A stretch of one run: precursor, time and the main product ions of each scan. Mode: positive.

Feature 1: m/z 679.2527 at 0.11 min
[337.1040,494] | [338.1064,122] | [365.1357,999] | [366.1387,170] | [367.1398,21] | [391.0846,30].

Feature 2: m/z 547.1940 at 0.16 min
[233.0778,127] | [337.1049,999] | [338.1085,167] | [339.1126,20].

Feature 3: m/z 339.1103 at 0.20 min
[105.0337,919] | [106.0372,52] | [149.0588,233] | [150.0623,77] | [163.0744,417] | [197.0115,105] | [199.0479,126] | [215.0231,142] | [225.0627,53] | [227.0628,51] | [285.0706,50] | [337.1053,999].

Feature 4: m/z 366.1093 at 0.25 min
[184.0933,25] | [185.0423,66] | [203.0525,323] | [305.0855,26] | [317.0833,101] | [347.0951,999] | [348.0990,164] | [349.1006,24] | [366.1090,305].

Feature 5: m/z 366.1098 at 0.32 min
[138.0541,34] | [185.0417,58] | [203.0522,299] | [305.0851,24] | [317.0840,124] | [318.0855,28] | [347.0950,999] | [348.0981,146] | [349.1013,29] | [366.1107,348].

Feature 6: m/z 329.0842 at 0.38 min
[105.0337,286] | [149.0594,999] | [149.1059,23] | [150.0631,32] | [167.0320,26] | [185.0401,33] | [329.0845,112].

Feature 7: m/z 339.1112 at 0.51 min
[105.0339,634] | [110.0720,60] | [125.0707,58] | [136.0766,51] | [149.0616,57] | [163.0752,477] | [167.1159,50] | [195.1122,236] | [196.1115,77] | [337.1044,999] | [339.1064,66].

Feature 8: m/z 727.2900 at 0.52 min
[126.0544,95] | [138.0554,134] | [144.0658,68] | [151.0379,82] | [163.0603,68] | [167.0334,338] | [172.0604,74] | [179.0337,115] | [186.0747,131] | [197.0447,263] | [204.0856,217] | [214.0693,131] | [232.0809,100] | [256.0801,145] | [274.0925,999] | [275.0982,207] | [292.1010,341] | [300.1181,280] | [318.1305,214] | [366.1408,121] | [399.1888,237] | [400.1782,69] | [413.1436,78] | [417.1998,130] | [488.2378,70] | [506.2472,372] | [507.2442,78] | [511.1592,92].

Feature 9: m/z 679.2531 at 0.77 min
[277.1926,30] | [337.1048,574] | [338.1067,102] | [365.1369,999] | [366.1389,210] | [367.1434,31] | [369.1242,21] | [437.2395,42] | [449.2437,25] | [467.2526,53].

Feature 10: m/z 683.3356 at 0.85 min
[164.1059,88] | [194.1183,216] | [196.1327,181] | [230.1387,192] | [277.1920,423] | [278.1909,90] | [279.2090,121] | [289.1903,103] | [305.1862,324] | [307.2024,352] | [308.2057,101] | [317.1839,172] | [324.1554,129] | [335.1959,268] | [337.1070,349] | [338.1076,292] | [354.1662,106] | [359.2310,104] | [365.1357,655] | [366.1414,720] | [367.1422,102] | [392.1876,98] | [437.2408,778] | [438.2413,192] | [449.2402,294] | [450.2413,99] | [467.2502,999] | [468.2572,217].

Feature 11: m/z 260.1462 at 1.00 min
[83.0513,40] | [107.0856,59] | [118.0476,163] | [125.0969,122] | [126.1023,40] | [127.0072,62] | [127.0504,135] | [129.0251,58] | [135.0588,42] | [143.1068,52] | [144.0647,194] | [145.0718,38] | [146.0611,40] | [151.0720,67] | [159.0350,36] | [162.0809,107] | [171.0854,999] | [173.0457,42] | [180.0910,551] | [181.0537,76] | [191.0569,51] | [197.0108,45] | [199.0644,298] | [215.0241,95] | [216.0287,51] | [217.0753,658] | [218.0823,50] | [235.0845,86].

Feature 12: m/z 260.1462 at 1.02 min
[83.0505,52] | [105.0333,78] | [109.0423,60] | [118.0474,176] | [125.0954,135] | [127.0095,71] | [127.0516,168] | [143.1065,120] | [144.0638,140] | [150.0620,70] | [151.0721,40] | [155.0399,58] | [162.0793,124] | [171.0866,999] | [172.0912,42] | [173.0501,97] | [180.0914,655] | [181.0527,66] | [191.0577,48] | [197.0145,40] | [199.0634,332] | [215.0211,43] | [217.0746,474] | [218.0790,41] | [235.0853,131].

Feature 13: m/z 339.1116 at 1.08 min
[72.0836,100] | [103.0533,70] | [105.0344,445] | [110.0725,306] | [111.0721,51] | [120.0810,662] | [121.0823,40] | [128.1058,72] | [149.0603,41] | [156.0764,357] | [157.0836,48] | [163.0286,41] | [163.0751,310] | [171.0768,144] | [176.1080,58] | [181.0847,403] | [183.0988,307] | [197.0109,48] | [215.0195,58] | [217.0782,52] | [225.1094,73] | [252.1442,47] | [267.0598,63] | [285.0648,64] | [298.1562,82] | [303.1459,69] | [324.1757,88] | [337.1048,999].

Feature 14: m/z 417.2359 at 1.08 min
[76.0416,63] | [86.0979,62] | [105.0323,78] | [133.0603,60] | [144.1026,999] | [145.1063,111] | [149.0600,113] | [181.0777,64] | [198.0837,50] | [215.0223,62] | [246.1480,100] | [257.1864,65] | [261.1097,204] | [283.0238,53].

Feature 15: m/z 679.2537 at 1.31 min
[337.1048,550] | [338.1084,102] | [365.1367,999] | [366.1399,207] | [367.1445,21].

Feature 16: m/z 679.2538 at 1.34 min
[337.1051,522] | [338.1104,112] | [365.1360,999] | [366.1403,235] | [367.1429,26].

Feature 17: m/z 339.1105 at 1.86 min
[105.0341,405] | [120.0833,35] | [156.0751,44] | [163.0769,239] | [169.0476,40] | [179.0026,30] | [337.1058,999] | [339.1118,39].

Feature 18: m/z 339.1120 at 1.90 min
[105.0341,472] | [149.0606,40] | [156.0763,53] | [163.0755,264] | [337.1048,999].

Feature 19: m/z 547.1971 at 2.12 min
[233.0788,151] | [234.0833,21] | [337.1062,999] | [338.1084,200] | [339.1115,26].

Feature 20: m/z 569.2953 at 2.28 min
[164.1075,100] | [196.1344,75] | [210.1129,57] | [212.1286,22] | [230.1386,34] | [245.1870,78] | [251.1277,26] | [277.1940,58] | [323.1985,999] | [324.2016,201] | [325.2038,29] | [337.1075,23] | [353.2087,118] | [354.2112,22] | [371.2198,104] | [372.2256,30] | [389.2296,69] | [533.2756,34].

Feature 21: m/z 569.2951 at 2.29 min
[86.0982,21] | [164.1081,125] | [194.1189,23] | [196.1339,100] | [210.1138,56] | [212.1281,23] | [230.1404,37] | [245.1872,80] | [277.1934,64] | [323.1981,999] | [324.2018,195] | [325.2060,32] | [353.2097,119] | [354.2108,26] | [371.2195,114] | [372.2219,23] | [389.2297,71] | [533.2759,38] | [551.2825,24].

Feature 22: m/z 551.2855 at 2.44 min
[86.0988,68] | [151.0387,53] | [164.1085,164] | [178.1214,43] | [196.1335,219] | [197.1347,67] | [210.1156,56] | [233.0801,85] | [234.0834,52] | [235.0890,59] | [237.1106,62] | [245.1858,116] | [277.1949,46] | [303.0880,197] | [304.1047,72] | [322.1195,96] | [323.1975,742] | [324.1996,159] | [325.2050,48] | [337.1069,999] | [338.1083,638] | [339.1125,136] | [353.2102,115] | [365.1382,196] | [371.2177,103] | [389.2268,101] | [435.2019,48] | [549.2628,45].

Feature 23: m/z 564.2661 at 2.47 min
[86.0983,46] | [164.1081,155] | [186.1140,36] | [194.1180,24] | [196.1343,233] | [210.1136,67] | [212.1280,45] | [217.1190,43] | [230.1391,100] | [245.1883,114] | [251.1266,147] | [277.1931,70] | [323.1983,999] | [335.1983,36] | [337.1072,34] | [353.2086,180] | [371.2193,214] | [389.2297,111] | [392.1928,28] | [533.2737,55] | [551.2855,25].

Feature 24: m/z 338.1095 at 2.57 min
[110.0707,470] | [112.0879,169] | [120.0815,424] | [137.0590,263] | [156.0775,610] | [157.0825,187] | [163.0735,173] | [215.0283,206] | [294.0506,182] | [338.1093,999].

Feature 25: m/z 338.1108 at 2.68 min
[86.0968,461] | [105.0337,745] | [163.0758,261] | [197.0106,281] | [215.0253,381] | [338.1099,999].

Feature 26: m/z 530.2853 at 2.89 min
[72.0834,47] | [116.0718,228] | [142.0854,36] | [155.1172,42] | [173.1287,142] | [183.1132,39] | [187.1084,999] | [188.1111,77] | [201.1246,71] | [213.1252,52] | [215.1033,614] | [215.1388,102] | [216.1056,59] | [263.1037,28] | [270.1490,47] | [271.1252,27] | [272.1271,39] | [280.1281,35] | [281.1093,24] | [283.1545,74] | [298.1419,945] | [299.1432,147] | [316.1512,386] | [317.1545,97] | [369.2077,33] | [397.2103,235] | [398.2136,64] | [415.2202,25].

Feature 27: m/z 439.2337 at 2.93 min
[105.0360,69] | [110.0727,121] | [116.0707,87] | [137.0720,999] | [149.0609,88] | [156.0781,133] | [213.1225,105] | [229.1557,82] | [233.0809,190] | [249.0884,526] | [250.0922,82] | [250.1675,161] | [267.0983,94] | [282.1913,106] | [291.1111,381] | [292.1114,80] | [296.1705,467] | [324.1702,75] | [326.1459,280] | [363.2534,142] | [365.2725,116] | [380.1830,579] | [381.1870,154] | [391.2525,72] | [409.2553,256] | [422.2124,89] | [437.2549,325] | [439.2316,734].

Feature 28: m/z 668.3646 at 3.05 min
[164.1070,121] | [194.1193,68] | [196.1343,243] | [213.1240,74] | [227.1763,93] | [230.1394,98] | [277.1924,632] | [278.1942,131] | [279.2070,56] | [289.1930,70] | [305.1884,334] | [306.1898,75] | [307.2028,251] | [309.1825,85] | [317.1865,101] | [325.2130,75] | [335.1984,145] | [371.2182,64] | [392.1940,70] | [422.2676,999] | [423.2685,252] | [434.2686,168] | [435.2686,55] | [452.2789,426] | [453.2816,117] | [487.2686,56] | [488.3027,62] | [668.3616,66].

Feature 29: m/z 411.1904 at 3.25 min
[84.0468,50] | [86.0983,42] | [114.0563,44] | [123.0554,80] | [149.0632,59] | [151.0517,157] | [152.1059,45] | [158.1194,42] | [175.0518,96] | [183.0402,46] | [189.0706,50] | [191.0459,41] | [195.1151,57] | [198.1128,47] | [217.0635,54] | [220.0731,85] | [221.0576,335] | [222.0604,63] | [234.0875,367] | [235.0753,49] | [262.0840,999] | [263.0889,169] | [280.0938,115] | [312.2326,44] | [330.1511,47] | [348.1558,40] | [409.1740,55] | [409.2281,45].

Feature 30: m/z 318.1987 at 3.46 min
[73.0306,127] | [80.0577,54] | [81.0716,46] | [86.0972,35] | [87.0477,46] | [89.0611,243] | [99.0463,43] | [101.0603,27] | [102.0675,39] | [105.0353,403] | [106.0384,231] | [109.0660,32] | [133.0876,154] | [136.1139,42] | [145.1021,48] | [146.1050,29] | [149.0609,999] | [150.0642,853] | [151.0672,71] | [155.1032,29] | [159.1178,36] | [165.0185,35] | [167.0359,134] | [167.0734,46] | [181.0519,31] | [183.0908,28] | [241.1002,60] | [254.2074,36].

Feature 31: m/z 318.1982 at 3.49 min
[73.0295,43] | [89.0618,38] | [91.0571,42] | [95.0517,33] | [99.0429,32] | [105.0348,561] | [106.0386,234] | [109.0655,36] | [121.0657,33] | [121.1029,45] | [132.0835,32] | [133.0833,44] | [135.0860,36] | [137.0961,34] | [143.0690,30] | [147.0446,42] | [149.0607,999] | [150.0648,933] | [151.0641,87] | [159.1186,42] | [167.0356,88] | [169.1039,38] | [193.0842,29] | [199.0519,35] | [216.1486,27] | [302.2084,34] | [304.1918,32] | [316.2033,46].

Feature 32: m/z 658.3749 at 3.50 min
[116.0710,33] | [179.1069,18] | [181.0500,26] | [213.1239,357] | [214.1302,38] | [234.0785,28] | [262.0746,17] | [305.1184,19] | [333.1127,25] | [337.1077,38] | [365.1325,30] | [469.2141,37] | [655.3470,18] | [656.3128,23] | [656.3957,21] | [658.3738,999].

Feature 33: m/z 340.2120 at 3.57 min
[89.0612,30] | [105.0347,329] | [106.0393,27] | [110.0625,23] | [124.0798,21] | [128.0727,30] | [133.0887,25] | [142.0850,24] | [163.0772,319] | [181.0475,22] | [184.1340,999] | [185.1344,47] | [338.1061,23] | [338.2396,21].

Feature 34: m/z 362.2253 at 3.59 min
[58.0472,116] | [73.0307,423] | [80.0572,113] | [87.0452,107] | [89.0617,999] | [90.0654,30] | [95.0527,31] | [102.0693,147] | [105.0345,321] | [106.0397,35] | [107.0728,56] | [111.0752,26] | [124.0830,100] | [133.0872,611] | [137.0614,27] | [148.0752,49] | [149.0945,25] | [163.0765,403] | [164.0795,49] | [175.0885,56] | [177.1124,155] | [184.1337,35] | [185.0726,51] | [195.1147,57] | [231.0766,80] | [342.1746,24] | [343.1811,31] | [360.1864,25].

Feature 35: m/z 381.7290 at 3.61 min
[89.0611,999] | [107.0491,131] | [133.0865,766] | [144.0782,157] | [155.1067,102] | [161.0664,208] | [163.0281,200] | [174.0731,159] | [177.1144,494] | [181.0404,178] | [189.0435,102] | [196.0879,327] | [205.0913,131] | [207.0574,333] | [218.1003,301] | [233.0695,448] | [240.1126,328] | [248.1420,130] | [251.0814,694] | [258.1381,129] | [262.1252,224] | [277.0983,443] | [303.1011,102] | [321.1242,174] | [337.1730,155] | [359.1829,411] | [359.6943,113] | [365.1478,213].

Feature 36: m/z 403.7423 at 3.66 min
[89.0615,907] | [124.0817,105] | [133.0874,999] | [144.0780,165] | [144.1032,112] | [161.0652,158] | [163.0299,124] | [174.0737,109] | [177.1133,438] | [181.0390,98] | [189.0435,90] | [196.0866,184] | [198.1134,78] | [205.0923,76] | [207.0554,291] | [218.1000,279] | [226.1089,134] | [233.0714,233] | [240.1135,237] | [251.0816,396] | [262.1266,223] | [271.1309,90] | [277.0963,328] | [278.1015,76] | [321.1255,89] | [365.1506,107] | [381.1970,325] | [381.6988,123].

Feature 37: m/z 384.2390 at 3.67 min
[58.0464,62] | [73.0307,354] | [80.0569,188] | [86.0980,44] | [87.0461,109] | [89.0612,999] | [90.0638,27] | [102.0686,213] | [111.0741,30] | [115.0739,26] | [124.0819,119] | [131.0744,39] | [133.0871,491] | [134.0876,25] | [146.0949,35] | [149.0613,33] | [157.1008,28] | [177.1127,170] | [178.0700,49] | [196.0958,34] | [211.1450,26] | [214.1072,31] | [224.1751,30] | [226.1090,28] | [241.1922,29] | [270.1847,54] | [370.2325,31] | [381.2186,28].

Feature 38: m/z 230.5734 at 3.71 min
[77.0404,66] | [95.0507,103] | [105.0350,999] | [106.0392,114] | [117.0027,26] | [119.0029,24] | [149.0608,524] | [150.0645,81] | [160.9930,98] | [163.0294,45] | [179.0030,226] | [181.0399,27] | [197.0136,431] | [198.0179,32] | [215.0240,655] | [216.0284,58] | [219.0189,22].

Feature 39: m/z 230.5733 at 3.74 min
[77.0406,112] | [95.0503,129] | [100.9909,22] | [105.0353,999] | [106.0379,102] | [119.0026,33] | [137.0128,28] | [145.0183,26] | [149.0604,493] | [150.0653,75] | [160.9925,101] | [163.0299,59] | [179.0035,296] | [181.0392,38] | [197.0136,493] | [198.0166,50] | [215.0238,790] | [216.0273,59].

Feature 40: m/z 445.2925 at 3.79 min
[89.0617,78] | [103.0407,22] | [133.0864,89] | [144.0786,20] | [177.1143,43] | [233.0800,999] | [233.1162,44] | [234.0831,118] | [277.0983,21].

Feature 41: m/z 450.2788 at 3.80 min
[73.0311,207] | [80.0564,150] | [87.0461,70] | [89.0612,982] | [90.0655,64] | [102.0690,270] | [103.0407,40] | [111.0745,61] | [124.0821,206] | [133.0871,999] | [134.0903,65] | [144.0789,55] | [146.0942,71] | [149.0601,31] | [155.1006,60] | [166.0892,33] | [177.1131,246] | [178.1164,36] | [218.1009,37] | [221.1430,35] | [233.0759,39] | [251.0849,32] | [251.1648,39] | [277.0960,43] | [295.2046,35] | [447.2374,205] | [447.7397,143] | [448.2431,51].

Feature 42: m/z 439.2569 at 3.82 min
[87.0463,34] | [89.0613,178] | [102.0679,34] | [103.0419,37] | [107.0717,34] | [109.1034,36] | [123.0802,32] | [124.0837,63] | [131.0869,36] | [133.0874,302] | [149.0614,82] | [152.1061,41] | [159.1187,35] | [177.1119,69] | [209.1304,34] | [211.1681,32] | [221.1411,51] | [231.1019,53] | [233.0804,999] | [281.1884,75] | [315.2082,39] | [333.2213,38] | [349.2144,32] | [351.2330,45] | [402.2679,33] | [421.2653,40] | [436.2668,46] | [437.2507,100].

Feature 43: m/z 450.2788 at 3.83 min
[58.0457,54] | [71.0520,23] | [73.0312,294] | [80.0569,157] | [87.0461,134] | [89.0616,999] | [90.0647,64] | [102.0692,235] | [107.0731,38] | [110.0638,21] | [111.0766,36] | [117.0922,25] | [124.0819,141] | [131.0711,23] | [133.0869,737] | [134.0895,27] | [137.0970,21] | [145.1003,28] | [146.0939,71] | [149.0610,35] | [155.0999,66] | [159.1047,33] | [177.1136,242] | [178.1164,22] | [221.1379,30] | [447.2341,57] | [448.2444,40].

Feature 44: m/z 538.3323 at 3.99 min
[73.0308,191] | [80.0567,169] | [87.0460,145] | [89.0613,859] | [90.0642,44] | [102.0693,336] | [107.0719,40] | [111.0738,40] | [124.0821,269] | [131.0713,50] | [133.0870,999] | [134.0900,67] | [144.0784,45] | [146.0956,89] | [148.0055,175] | [155.1003,152] | [159.1160,43] | [166.0913,44] | [175.0948,42] | [177.1130,356] | [291.0779,52] | [311.1071,58] | [484.2526,75] | [485.2561,72] | [502.2650,37] | [535.2933,136] | [535.7931,61] | [536.3065,61].

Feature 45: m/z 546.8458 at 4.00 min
[73.0300,39] | [80.0568,55] | [87.0462,52] | [89.0612,457] | [90.0630,22] | [102.0691,89] | [117.0925,21] | [124.0816,96] | [131.0720,31] | [133.0871,682] | [134.0905,30] | [144.0792,77] | [146.0956,37] | [155.0992,40] | [166.0914,39] | [177.1135,239] | [213.1240,26] | [221.1403,50] | [233.0795,157] | [233.1147,23] | [310.1613,47] | [335.1830,21] | [337.1072,999] | [338.1115,173] | [339.1132,27] | [371.2240,20] | [460.2540,23] | [545.2882,102].

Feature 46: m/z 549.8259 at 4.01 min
[80.0576,27] | [87.0455,39] | [89.0617,266] | [102.0692,44] | [124.0814,40] | [133.0869,305] | [134.0906,26] | [144.0787,50] | [146.0958,31] | [148.0056,60] | [177.1134,172] | [197.0765,29] | [213.1254,57] | [221.1393,24] | [225.0685,26] | [233.0793,117] | [310.1596,108] | [335.2418,46] | [337.1074,999] | [338.1100,249] | [338.1567,27] | [339.1133,37] | [371.2230,34] | [427.2512,23] | [460.2549,39] | [478.2637,55] | [547.2607,50] | [548.2631,24].

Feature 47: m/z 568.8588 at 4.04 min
[80.0568,47] | [87.0469,77] | [89.0612,692] | [90.0641,39] | [102.0698,121] | [113.0603,31] | [117.0925,30] | [124.0817,140] | [131.0699,40] | [133.0874,999] | [134.0911,62] | [144.0776,98] | [146.0971,48] | [155.1011,125] | [166.0904,99] | [175.0990,31] | [177.1127,461] | [178.1172,42] | [184.0733,93] | [199.1224,37] | [202.1102,34] | [213.1293,29] | [221.1396,122] | [283.1763,35] | [310.1593,57] | [487.1668,42] | [566.3299,33] | [567.3044,151].

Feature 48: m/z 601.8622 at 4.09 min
[73.0310,73] | [80.0566,102] | [87.0462,147] | [89.0615,659] | [102.0692,176] | [117.0907,59] | [124.0820,176] | [133.0870,999] | [134.0890,68] | [144.0792,274] | [146.0949,125] | [155.1017,75] | [166.0912,236] | [175.0982,93] | [177.1135,639] | [188.1046,71] | [221.1398,101] | [255.1147,283] | [256.1143,73] | [284.1177,87] | [287.1414,60] | [289.1067,171] | [299.1430,333] | [301.1203,418] | [302.1255,67] | [337.1067,90] | [365.1394,82] | [599.2673,104].

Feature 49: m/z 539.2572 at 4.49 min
[116.0712,142] | [148.0051,60] | [212.0746,843] | [213.0783,102] | [214.0734,34] | [255.1172,999] | [255.2097,21] | [256.1205,174] | [257.1159,56] | [283.1124,946] | [284.1157,145] | [285.1109,46] | [311.1073,457] | [312.1102,81] | [313.1064,22] | [396.1970,52] | [484.2467,22] | [502.2616,46] | [520.2747,22].

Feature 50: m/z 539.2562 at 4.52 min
[116.0715,115] | [212.0745,748] | [213.0780,108] | [214.0715,27] | [255.0696,22] | [255.1170,999] | [255.2118,38] | [256.1201,129] | [257.1127,53] | [283.1120,895] | [284.1141,137] | [285.1111,53] | [311.1070,408] | [312.1106,75] | [313.1027,21] | [396.1958,41].

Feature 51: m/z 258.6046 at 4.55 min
[77.0405,28] | [95.0501,61] | [105.0346,999] | [106.0382,78] | [133.0175,23] | [160.9920,62] | [163.0760,389] | [164.0793,39] | [179.0023,152] | [197.0130,294] | [198.0164,29] | [209.0719,20] | [211.0294,30] | [215.0232,450] | [216.0272,42] | [229.0372,21] | [233.0345,29].

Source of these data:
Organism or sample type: Homo sapiens
Instrument: maXis
Preparation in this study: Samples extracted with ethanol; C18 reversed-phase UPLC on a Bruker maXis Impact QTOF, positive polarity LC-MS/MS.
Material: feces
Clinical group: healthy late preterm infant
Method: C18 RP-UPLC maXis Impact positive mode
